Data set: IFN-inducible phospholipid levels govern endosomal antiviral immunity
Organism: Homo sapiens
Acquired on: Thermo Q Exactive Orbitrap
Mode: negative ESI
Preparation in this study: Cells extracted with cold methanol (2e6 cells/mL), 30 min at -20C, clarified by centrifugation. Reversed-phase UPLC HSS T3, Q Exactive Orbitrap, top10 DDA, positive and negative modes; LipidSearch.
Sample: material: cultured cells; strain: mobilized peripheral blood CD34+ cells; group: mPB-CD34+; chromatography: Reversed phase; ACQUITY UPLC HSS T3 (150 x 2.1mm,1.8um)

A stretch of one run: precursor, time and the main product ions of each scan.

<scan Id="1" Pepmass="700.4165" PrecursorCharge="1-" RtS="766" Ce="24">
<x>61.987 168.953 355.903 481.529 627.054 639.409 655.328</x>
<intensity>100 5 5 6 5 5 7</intensity>
</scan>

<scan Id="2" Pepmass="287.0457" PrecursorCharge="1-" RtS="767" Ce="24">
<x>51.287 54.442 58.717 61.987 63.685 127.997 154.947 164.411 168.516</x>
<intensity>16 16 16 21 19 18 100 20 19</intensity>
</scan>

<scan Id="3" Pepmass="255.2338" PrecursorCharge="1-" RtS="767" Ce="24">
<x>253.218 255.233</x>
<intensity>1 100</intensity>
</scan>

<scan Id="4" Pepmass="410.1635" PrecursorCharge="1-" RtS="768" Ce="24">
<x>61.031 61.987 68.078 92.075 93.949 146.965 252.798 313.209 325.185 326.189 391.236 410.161</x>
<intensity>7 12 7 8 6 9 7 8 100 24 7 9</intensity>
</scan>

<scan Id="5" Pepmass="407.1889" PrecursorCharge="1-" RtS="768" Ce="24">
<x>59.895 68.930 92.074 146.966 172.142 325.185 326.189 339.200 340.204 357.202</x>
<intensity>9 10 34 15 12 58 23 100 16 12</intensity>
</scan>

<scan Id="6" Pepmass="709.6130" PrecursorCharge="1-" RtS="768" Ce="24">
<x>61.987 92.074 144.836 181.231 503.716</x>
<intensity>100 13 6 6 7</intensity>
</scan>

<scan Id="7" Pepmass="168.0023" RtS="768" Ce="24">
<x>59.012 61.987 73.071 83.024 84.027 109.040 125.096 150.174 165.837</x>
<intensity>18 73 7 100 8 8 9 7 9</intensity>
</scan>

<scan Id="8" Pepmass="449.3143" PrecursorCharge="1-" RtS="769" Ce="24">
<x>60.067 61.987 67.061 79.029 90.982 92.076 307.039</x>
<intensity>27 59 36 32 32 100 35</intensity>
</scan>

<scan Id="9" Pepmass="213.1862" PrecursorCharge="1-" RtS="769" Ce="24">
<x>59.013 61.987 83.013 102.971 124.958 167.872 168.989 180.033 197.993 213.186</x>
<intensity>8 48 7 7 9 14 22 17 11 100</intensity>
</scan>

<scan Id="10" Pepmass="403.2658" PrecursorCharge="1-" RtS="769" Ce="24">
<x>61.987 63.972 76.106 85.063 92.076 143.119 146.964 269.034 365.720 403.265</x>
<intensity>38 9 11 11 30 12 13 27 16 100</intensity>
</scan>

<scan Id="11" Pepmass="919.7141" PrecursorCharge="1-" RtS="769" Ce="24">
<x>92.074 115.919 138.015 161.089 620.553 741.608 742.615 856.348</x>
<intensity>40 23 19 18 21 100 48 21</intensity>
</scan>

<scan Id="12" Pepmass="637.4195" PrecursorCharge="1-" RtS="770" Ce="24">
<x>56.924 61.987 65.926 92.072 92.077 264.837 505.322</x>
<intensity>24 34 21 31 27 34 100</intensity>
</scan>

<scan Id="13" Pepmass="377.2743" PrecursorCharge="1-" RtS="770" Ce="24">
<x>61.987 71.077 81.051 92.075 97.905 165.041 256.880</x>
<intensity>71 76 74 100 75 98 86</intensity>
</scan>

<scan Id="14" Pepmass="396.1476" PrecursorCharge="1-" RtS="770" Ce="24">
<x>61.987 83.050 92.074 311.169 312.173 339.200 362.181</x>
<intensity>36 5 18 100 29 19 7</intensity>
</scan>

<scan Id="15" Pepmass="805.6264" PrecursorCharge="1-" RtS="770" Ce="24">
<x>61.987 92.074 96.020 115.019 210.946 255.233 281.248 398.739 436.250 489.265 627.524 628.524 759.614 760.617</x>
<intensity>14 37 12 14 15 35 59 13 13 14 100 49 39 26</intensity>
</scan>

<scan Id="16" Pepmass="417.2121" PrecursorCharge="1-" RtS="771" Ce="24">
<x>59.012 84.931 92.074 135.044 246.830 297.152 333.717 417.213</x>
<intensity>37 25 81 41 29 39 30 100</intensity>
</scan>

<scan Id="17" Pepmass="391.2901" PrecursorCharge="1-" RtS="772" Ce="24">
<x>59.013 60.016 92.076</x>
<intensity>100 2 3</intensity>
</scan>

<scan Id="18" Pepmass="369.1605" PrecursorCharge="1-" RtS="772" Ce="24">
<x>59.013 61.987 92.076 117.987 311.171 351.923</x>
<intensity>26 100 42 32 85 38</intensity>
</scan>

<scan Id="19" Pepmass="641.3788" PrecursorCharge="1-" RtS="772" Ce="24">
<x>61.987 97.039 113.947 177.065 259.306 264.908 352.751 449.363 452.330 463.273 464.280 505.323 529.250 555.665</x>
<intensity>52 26 29 26 28 30 30 30 29 100 33 56 33 30</intensity>
</scan>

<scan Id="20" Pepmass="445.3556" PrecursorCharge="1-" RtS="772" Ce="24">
<x>54.631 61.987 295.275 445.355</x>
<intensity>26 28 33 100</intensity>
</scan>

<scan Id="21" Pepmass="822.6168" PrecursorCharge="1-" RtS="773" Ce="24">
<x>61.987 89.969 105.133 171.809 207.188 234.852 481.262 628.529 629.520 813.165</x>
<intensity>100 3 4 3 4 4 4 5 6 4</intensity>
</scan>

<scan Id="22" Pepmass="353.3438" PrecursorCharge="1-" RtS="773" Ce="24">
<x>61.987 92.074 111.071 186.017 190.204 257.796 265.953 321.382 341.376 353.344</x>
<intensity>7 7 6 6 6 6 7 7 6 100</intensity>
</scan>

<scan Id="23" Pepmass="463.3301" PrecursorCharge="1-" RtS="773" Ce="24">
<x>59.012 60.016 61.987 70.888 84.984 146.965 311.172 313.840 365.052 396.489 448.281</x>
<intensity>100 6 56 7 7 10 10 7 8 9 9</intensity>
</scan>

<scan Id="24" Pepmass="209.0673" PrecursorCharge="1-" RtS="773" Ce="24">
<x>61.987 76.969 89.925 92.074 94.979 107.925 119.962 132.056 160.938 164.895 191.057 198.236 207.012 209.067</x>
<intensity>38 28 14 30 15 27 47 12 21 19 23 14 27 100</intensity>
</scan>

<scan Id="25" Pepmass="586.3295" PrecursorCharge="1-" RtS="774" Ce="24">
<x>61.987 75.010 92.074 92.993 128.167 255.234 287.868</x>
<intensity>100 10 40 12 11 18 12</intensity>
</scan>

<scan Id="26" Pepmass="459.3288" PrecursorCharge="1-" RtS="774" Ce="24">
<x>51.037 61.987 69.062 78.091 92.075 146.965 254.213 459.328</x>
<intensity>5 3 2 2 6 2 2 100</intensity>
</scan>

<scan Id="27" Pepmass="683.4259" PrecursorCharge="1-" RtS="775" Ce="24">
<x>61.987 82.039 92.075 322.812 379.348 505.323 506.324 637.427</x>
<intensity>19 14 24 14 14 100 33 21</intensity>
</scan>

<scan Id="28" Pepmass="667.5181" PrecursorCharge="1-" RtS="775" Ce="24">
<x>83.049 100.024 175.225 258.206 264.716 394.234 500.402 556.632 641.356</x>
<intensity>100 13 13 16 15 15 15 15 15</intensity>
</scan>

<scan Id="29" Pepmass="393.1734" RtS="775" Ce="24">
<x>59.013 60.016 61.987 106.029 311.168 312.171 325.185 326.188</x>
<intensity>100 5 12 2 15 3 24 6</intensity>
</scan>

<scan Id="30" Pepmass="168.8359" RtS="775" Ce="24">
<x>59.012 61.987 83.024 109.040 134.864 162.010 168.836</x>
<intensity>11 44 58 6 6 4 100</intensity>
</scan>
